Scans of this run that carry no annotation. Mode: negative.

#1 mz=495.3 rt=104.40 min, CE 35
#MZ	Intensity
227.1	6
234.9	4
258.0	6
337.5	17
339.2	12
369.1	4
388.3	7
425.0	4
432.2	33
433.6	23
435.1	4
437.6	15
438.6	10
439.4	10
440.2	11
449.4	5
450.5	10
451.5	54
452.4	5
460.6	8
466.8	9
468.5	22
477.6	100
478.4	49
479.2	36
480.1	36
481.2	62
493.7	6

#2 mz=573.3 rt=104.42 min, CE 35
#MZ	Intensity
519.5	100
529.1	3
555.5	2

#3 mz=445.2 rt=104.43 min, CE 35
#MZ	Intensity
215.4	3
238.0	2
274.1	3
285.3	3
338.2	2
339.4	3
343.2	2
354.3	3
355.1	3
358.5	7
369.2	2
381.1	100
385.4	2
387.4	2
389.4	5
390.3	3
400.4	6
401.2	9
407.5	3
408.5	4
409.2	18
412.1	4
413.4	19
416.5	3
417.2	4
426.2	3
427.3	9
429.3	3

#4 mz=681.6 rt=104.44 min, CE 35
#MZ	Intensity
275.5	9
293.1	9
313.5	10
321.4	10
341.5	9
361.4	15
369.4	20
394.2	11
445.3	15
449.7	10
501.3	11
549.3	16
551.8	11
567.4	19
577.8	34
605.7	28
614.2	12
623.7	10
627.2	91
634.7	12
635.7	24
637.1	75
645.0	25
645.9	14
658.8	13
663.0	100
663.9	20
666.5	21

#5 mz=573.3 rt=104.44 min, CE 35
#MZ	Intensity
519.5	100
520.5	19
521.4	39
531.4	5

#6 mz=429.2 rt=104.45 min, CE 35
#MZ	Intensity
142.9	6
143.8	14
158.9	13
160.0	3
160.9	12
161.9	3
175.9	16
176.9	9
339.3	9
341.3	11
343.2	3
357.4	4
368.5	3
369.5	2
370.4	3
371.4	3
385.5	7
393.3	22
396.2	8
399.5	3
409.3	4
411.4	100
412.5	3
414.3	23

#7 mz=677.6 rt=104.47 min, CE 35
#MZ	Intensity
283.3	12
373.5	7
393.4	25
394.1	11
409.2	18
427.3	11
479.4	13
519.7	19
544.9	17
561.4	45
565.5	14
571.7	53
593.0	24
606.0	6
607.6	7
609.1	17
612.9	100
615.7	38
616.5	26
631.3	50
631.9	36
632.6	7
633.9	40
635.9	9
641.8	47
659.5	64
661.5	6
672.4	8

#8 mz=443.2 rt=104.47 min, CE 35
#MZ	Intensity
176.0	8
183.3	7
199.2	7
253.4	10
277.3	10
293.1	22
323.2	7
335.4	8
337.5	8
339.4	22
353.4	44
355.4	13
357.2	9
368.2	12
379.1	12
381.4	11
385.2	12
387.5	83
388.2	15
397.4	11
398.4	12
399.3	32
402.4	12
407.4	100
409.6	7
412.5	7
424.6	12
425.2	27

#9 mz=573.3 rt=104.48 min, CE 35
#MZ	Intensity
519.5	100
555.5	3

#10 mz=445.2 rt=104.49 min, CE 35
#MZ	Intensity
271.0	2
323.5	2
353.3	6
355.4	3
381.1	100
383.3	2
389.3	3
390.5	3
391.3	3
400.5	2
401.3	4
407.4	8
408.3	9
409.3	14
413.4	14
426.6	4
427.5	10
439.4	4

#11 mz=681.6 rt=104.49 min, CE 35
#MZ	Intensity
280.9	13
284.3	6
319.3	17
361.3	10
384.5	11
393.0	11
399.5	7
431.1	11
443.3	23
457.5	12
479.5	7
511.5	9
535.3	14
561.7	11
600.2	6
602.7	7
620.0	7
621.6	11
627.4	18
635.1	44
643.4	12
644.6	26
645.6	26
646.5	7
662.8	21
663.7	100
665.5	10
679.6	23

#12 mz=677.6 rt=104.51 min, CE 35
#MZ	Intensity
309.6	27
323.3	12
339.3	10
392.9	14
427.6	8
437.4	4
487.6	6
503.4	11
507.2	14
534.5	6
537.4	7
551.0	9
593.0	25
597.7	10
604.1	11
609.2	11
613.1	24
613.9	32
616.0	26
616.8	5
617.9	20
632.2	10
633.8	36
634.4	8
641.5	43
659.5	100
660.2	11
662.8	11

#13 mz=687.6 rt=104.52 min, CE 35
#MZ	Intensity
641.7	64
642.7	100

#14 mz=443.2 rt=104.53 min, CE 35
#MZ	Intensity
259.1	17
267.0	14
275.0	16
277.4	21
293.2	26
317.4	12
321.3	14
327.1	11
335.4	20
353.3	51
355.5	32
362.2	19
369.2	15
380.9	21
383.0	15
384.6	13
387.2	51
388.0	11
389.4	37
391.4	11
399.4	52
400.8	13
401.7	14
405.5	15
407.4	100
424.2	30
425.3	49
437.4	14

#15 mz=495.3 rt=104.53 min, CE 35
#MZ	Intensity
167.2	9
231.3	6
243.1	4
271.1	5
353.8	6
391.7	5
395.6	4
407.6	5
410.5	7
411.4	6
415.4	6
429.4	16
431.1	7
432.7	10
434.8	6
435.6	21
437.4	6
439.3	20
443.8	8
452.5	10
453.7	14
454.6	6
459.6	7
461.4	27
479.2	100
480.5	5
481.5	13
482.4	16

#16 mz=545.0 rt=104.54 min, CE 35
#MZ	Intensity
311.2	4
407.3	3
481.1	100
490.5	3
498.6	6
499.6	26
500.4	26
501.5	5
507.4	3
508.5	6
509.3	4
526.5	12
527.6	11
528.9	3

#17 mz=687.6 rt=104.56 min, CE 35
#MZ	Intensity
641.9	27
642.7	100

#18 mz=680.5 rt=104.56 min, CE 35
#MZ	Intensity
268.5	47
273.6	17
325.1	30
352.3	18
382.3	11
409.5	10
416.3	19
533.7	23
543.5	14
544.3	26
548.2	36
557.5	16
589.3	27
593.0	24
602.0	10
611.9	18
619.6	15
620.5	24
622.2	45
626.9	35
628.2	12
631.8	27
634.4	48
636.7	14
643.8	100
661.8	88
662.7	73
665.4	16

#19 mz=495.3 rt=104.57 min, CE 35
#MZ	Intensity
325.3	2
431.0	100
433.6	2
451.5	4
452.3	2
459.5	7
476.2	6
477.3	21
478.8	7
479.8	5
495.3	5

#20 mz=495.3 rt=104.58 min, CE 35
#MZ	Intensity
245.2	10
255.5	4
275.0	5
328.3	11
338.4	4
339.3	8
360.9	7
369.6	8
371.0	8
381.1	12
383.4	14
399.4	8
405.4	4
407.7	4
409.3	11
411.5	12
412.5	5
417.2	18
426.5	6
431.2	11
435.4	6
439.6	14
452.3	21
461.6	15
479.3	100
480.4	16
481.4	29
482.3	14

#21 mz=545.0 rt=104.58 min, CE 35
#MZ	Intensity
341.2	5
375.2	2
476.3	2
481.1	100
487.8	3
499.4	11
500.1	16
501.5	8
506.7	2
526.4	12
527.4	6
528.7	2

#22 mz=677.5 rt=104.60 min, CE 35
#MZ	Intensity
285.1	4
395.1	35
551.9	13
562.8	7
594.3	18
597.6	43
605.5	8
606.4	25
614.5	12
616.1	100
617.0	6
617.8	16
618.8	24
619.8	44
624.3	71
632.6	50
634.0	11
634.7	39
640.4	10
642.4	17
649.7	35
651.1	23
656.3	9
659.8	72
660.7	92

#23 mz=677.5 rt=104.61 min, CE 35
#MZ	Intensity
265.3	10
363.6	8
373.0	10
397.3	6
411.5	5
473.1	6
511.3	5
549.7	5
551.7	11
573.5	11
575.5	5
587.7	12
598.4	16
604.6	15
605.8	11
611.3	14
617.7	21
619.9	13
620.7	16
633.7	17
640.9	12
641.8	22
643.1	62
644.0	15
660.6	37
661.8	100
663.2	5
664.2	9

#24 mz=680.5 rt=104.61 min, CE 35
#MZ	Intensity
283.2	24
413.2	9
426.1	37
456.4	18
474.6	15
481.3	11
511.8	35
534.4	21
575.1	25
580.2	52
599.7	24
605.3	42
616.9	11
618.7	20
620.8	14
621.7	19
622.7	14
626.3	34
634.2	68
634.8	45
635.7	48
636.3	50
644.7	49
645.9	23
652.8	22
661.7	100
662.7	92
663.4	30

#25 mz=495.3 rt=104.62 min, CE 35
#MZ	Intensity
427.4	2
431.2	100
433.7	4
443.4	3
459.5	2
477.4	23
478.5	7
479.3	13
480.3	5

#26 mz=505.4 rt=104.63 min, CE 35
#MZ	Intensity
252.1	2
389.4	2
425.6	3
448.5	2
459.6	100
460.6	4
461.6	6
469.5	6
487.5	7
488.4	5
505.0	2

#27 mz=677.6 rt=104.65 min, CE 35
#MZ	Intensity
253.0	13
277.4	20
311.4	4
343.4	16
364.4	9
396.4	9
427.6	22
502.9	30
526.1	14
562.5	39
563.1	23
589.6	24
592.9	42
597.4	29
614.0	37
615.8	69
617.0	18
618.0	31
620.2	81
624.6	34
632.4	32
633.5	100
634.4	34
642.6	21
659.7	80
660.9	37
663.8	20
671.6	15

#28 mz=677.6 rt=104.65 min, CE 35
#MZ	Intensity
285.4	12
348.4	11
351.2	17
381.4	8
388.5	10
391.3	15
392.9	25
479.4	21
527.6	23
541.0	12
564.8	12
573.4	10
575.6	12
593.7	22
598.1	30
604.4	23
607.5	12
617.8	31
619.6	16
620.6	19
625.2	32
632.7	29
635.0	28
637.6	15
641.4	9
660.8	23
661.8	100
664.4	21

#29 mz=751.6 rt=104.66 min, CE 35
#MZ	Intensity
293.5	8
329.6	9
387.5	15
425.0	9
497.2	9
515.6	9
533.8	16
557.7	12
571.4	9
579.1	11
589.4	14
593.3	10
621.8	10
623.8	15
631.9	21
667.1	23
682.9	17
688.7	25
689.6	16
691.7	16
693.7	25
705.7	16
715.5	100
716.1	9
735.6	25
736.8	16
737.9	16
747.8	14

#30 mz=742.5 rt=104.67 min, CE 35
#MZ	Intensity
410.4	2
412.4	100
656.6	2
698.8	2
724.0	3
724.6	18

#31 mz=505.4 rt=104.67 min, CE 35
#MZ	Intensity
218.9	2
268.7	3
339.1	2
391.7	2
425.4	5
433.6	3
441.5	12
445.6	2
447.4	2
449.1	5
459.0	7
459.6	100
461.4	8
463.2	3
469.6	3
487.4	12
488.6	6
490.1	3
503.7	3

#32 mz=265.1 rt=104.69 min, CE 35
#MZ	Intensity
96.9	100
265.3	4

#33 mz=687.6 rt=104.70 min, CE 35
#MZ	Intensity
642.7	38
643.7	100
644.5	3
671.4	4

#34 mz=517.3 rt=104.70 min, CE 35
#MZ	Intensity
263.2	2
275.2	3
423.4	2
463.4	100
473.3	6
474.6	3
499.4	6
501.7	6

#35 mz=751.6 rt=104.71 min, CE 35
#MZ	Intensity
242.1	10
266.8	7
351.3	8
420.0	4
421.6	4
424.9	8
495.3	4
498.3	50
549.4	4
590.7	9
593.3	6
635.8	4
666.1	12
677.7	10
679.7	5
689.5	5
691.5	13
692.3	4
697.6	5
699.6	11
705.1	6
707.5	13
708.5	5
715.7	100
717.4	20
733.5	93
736.6	21
737.6	16

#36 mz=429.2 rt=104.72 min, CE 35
#MZ	Intensity
143.9	14
158.9	8
160.9	9
161.9	3
176.0	9
177.0	6
298.3	2
339.3	7
341.5	7
369.5	3
385.0	4
386.9	3
392.5	4
393.4	18
394.3	2
396.4	6
408.7	2
409.6	3
411.3	100
412.3	3
414.4	17

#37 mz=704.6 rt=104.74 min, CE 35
#MZ	Intensity
237.2	4
338.1	6
339.7	5
358.1	3
410.8	9
421.1	3
448.1	13
449.3	31
450.3	27
493.7	2
624.5	5
636.5	4
641.7	6
650.5	16
658.6	4
659.3	3
668.4	12
676.0	8
677.4	2
685.7	52
686.8	60
687.6	42
688.7	100
689.7	17

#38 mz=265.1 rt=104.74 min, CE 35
#MZ	Intensity
96.8	100
265.3	2

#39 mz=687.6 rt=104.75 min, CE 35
#MZ	Intensity
641.5	4
642.7	43
643.7	100
645.8	3
653.6	3
671.9	3

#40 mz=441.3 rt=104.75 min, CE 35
#MZ	Intensity
195.3	17
213.1	7
272.1	7
281.2	11
285.3	16
301.1	9
323.2	36
325.3	10
343.4	13
353.3	8
355.3	8
356.6	8
367.5	8
369.4	23
373.2	23
379.0	27
381.5	19
382.7	10
383.3	8
385.6	10
394.8	83
396.2	22
397.5	54
403.4	24
405.3	47
409.1	15
421.1	11
423.4	100

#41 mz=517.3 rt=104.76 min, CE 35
#MZ	Intensity
265.8	3
277.7	2
396.9	2
463.4	100
475.4	7
490.4	4
499.5	8
501.5	9

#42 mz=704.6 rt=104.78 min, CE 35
#MZ	Intensity
273.3	3
340.2	5
415.1	2
432.8	4
448.4	24
449.5	17
450.6	23
451.5	3
619.6	3
635.3	7
641.8	8
644.7	4
650.8	13
658.3	24
660.0	11
660.6	6
661.3	6
668.1	3
669.4	8
685.5	74
686.6	100
687.8	56
688.7	61
689.7	11

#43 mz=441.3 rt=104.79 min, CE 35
#MZ	Intensity
183.1	21
219.0	12
241.1	16
265.4	12
283.6	10
295.2	25
308.3	10
311.4	20
323.3	16
339.5	13
351.0	12
356.4	19
378.5	11
379.6	13
382.9	18
387.3	44
395.4	29
397.5	73
398.3	22
400.2	12
402.9	12
403.9	12
405.3	53
413.4	17
422.5	68
423.4	100
435.3	12
437.4	10

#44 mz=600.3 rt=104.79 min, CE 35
#MZ	Intensity
219.2	5
311.5	9
340.9	9
357.4	14
359.4	19
386.3	6
409.6	10
438.8	6
449.1	7
463.1	19
469.9	13
475.9	8
508.8	18
511.3	10
519.7	18
533.6	10
536.3	7
537.2	9
542.6	21
545.4	16
554.6	23
555.9	20
556.6	26
563.9	21
581.5	100
582.6	63
583.9	32
585.0	65

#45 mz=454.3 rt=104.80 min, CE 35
#MZ	Intensity
407.5	26
408.4	100
435.5	4
436.2	5

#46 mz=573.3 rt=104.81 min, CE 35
#MZ	Intensity
519.9	22
520.6	100
555.6	3

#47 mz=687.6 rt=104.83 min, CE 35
#MZ	Intensity
641.7	100

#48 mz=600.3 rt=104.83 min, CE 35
#MZ	Intensity
283.4	7
302.5	4
346.6	2
401.0	6
434.6	4
443.5	4
447.4	13
462.1	9
471.3	6
472.2	5
475.6	6
510.2	7
519.7	3
533.5	2
539.2	22
542.1	7
546.9	7
554.1	10
556.4	23
557.5	11
562.5	2
563.6	7
582.1	31
582.7	100
583.7	16
584.6	3
585.5	29
600.5	15

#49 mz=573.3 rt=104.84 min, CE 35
#MZ	Intensity
520.5	100
555.6	4
556.6	3

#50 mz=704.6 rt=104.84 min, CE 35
#MZ	Intensity
388.8	12
392.6	10
422.4	12
451.5	8
461.5	9
515.7	9
563.4	4
590.5	4
602.6	6
610.3	20
615.1	4
615.7	18
643.6	13
644.9	12
646.8	12
647.9	31
650.6	27
652.9	17
660.0	4
661.9	12
662.7	12
669.0	9
669.7	11
670.6	18
679.6	16
687.8	100
689.3	24
690.0	5

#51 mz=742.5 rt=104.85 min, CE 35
#MZ	Intensity
412.3	100
724.8	8

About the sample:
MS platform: LTQ-FT (Thermo Fisher Scientific)
Run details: blank injection
Data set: LC-MS analysis of parsley
Repository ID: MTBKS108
